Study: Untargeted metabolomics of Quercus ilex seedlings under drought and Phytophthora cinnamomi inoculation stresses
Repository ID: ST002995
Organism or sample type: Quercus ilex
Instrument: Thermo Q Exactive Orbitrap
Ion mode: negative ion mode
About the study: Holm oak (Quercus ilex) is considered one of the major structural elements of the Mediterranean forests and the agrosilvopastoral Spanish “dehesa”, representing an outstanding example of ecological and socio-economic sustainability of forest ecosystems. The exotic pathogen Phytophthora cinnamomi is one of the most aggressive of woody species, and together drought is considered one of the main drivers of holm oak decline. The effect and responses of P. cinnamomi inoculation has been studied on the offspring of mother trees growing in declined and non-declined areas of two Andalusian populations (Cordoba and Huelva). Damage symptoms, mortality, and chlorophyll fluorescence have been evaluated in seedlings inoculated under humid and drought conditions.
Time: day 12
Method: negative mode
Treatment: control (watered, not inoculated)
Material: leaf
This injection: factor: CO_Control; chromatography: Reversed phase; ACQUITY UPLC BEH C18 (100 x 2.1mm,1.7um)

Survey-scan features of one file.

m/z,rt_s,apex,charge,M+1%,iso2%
100.9335,64,2.9e6,-,-,-
180.0665,64,2.5e6,-,-,-
248.0538,64,9.3e5,-,-,-
594.1332,64,9.1e5,1,19,-
691.1066,64,8.5e5,1,28,-
205.0352,64,2.9e6,1,9,-
236.9780,64,1.5e6,-,-,-
283.1033,65,1.4e6,1,11,-
214.9962,65,1.1e6,-,-,-
185.0062,65,8.6e5,-,-,-
113.9887,65,5.8e6,-,-,-
319.0668,65,7.9e5,1,14,-
175.0246,66,1.6e6,-,-,-
897.1880,66,1.6e6,1,54,20
78.9590,66,5.3e6,-,-,-
100.9335,66,3.1e6,-,-,-
543.0402,66,1.5e6,2,44,-
142.0508,66,1.2e6,-,-,-
165.0555,66,1.2e6,1,16,-
592.0286,66,8.4e5,2,47,-
581.0375,67,2.2e6,2,46,-
317.0875,67,1.3e6,1,19,-
253.0928,68,4.9e6,1,10,-
633.0731,68,2.7e6,1,31,8
327.0356,68,1.7e6,1,14,-
113.9887,69,5.9e6,-,-,-
100.9335,69,2.6e6,-,-,-
112.9815,69,2.0e6,-,-,-
78.9590,70,4.8e6,-,-,-
125.0242,70,4.0e6,-,-,-
185.0090,70,1.0e6,1,11,-
609.1248,71,3.3e6,1,31,8
563.1614,71,2.9e6,1,27,6
229.0350,72,8.0e5,-,-,-
100.9335,72,2.8e6,-,-,-
112.9816,72,1.8e6,-,-,-
737.2354,72,1.3e6,1,31,-
78.9590,73,4.8e6,-,-,-
694.0626,73,1.1e6,2,73,-
881.1932,73,2.3e6,1,49,15
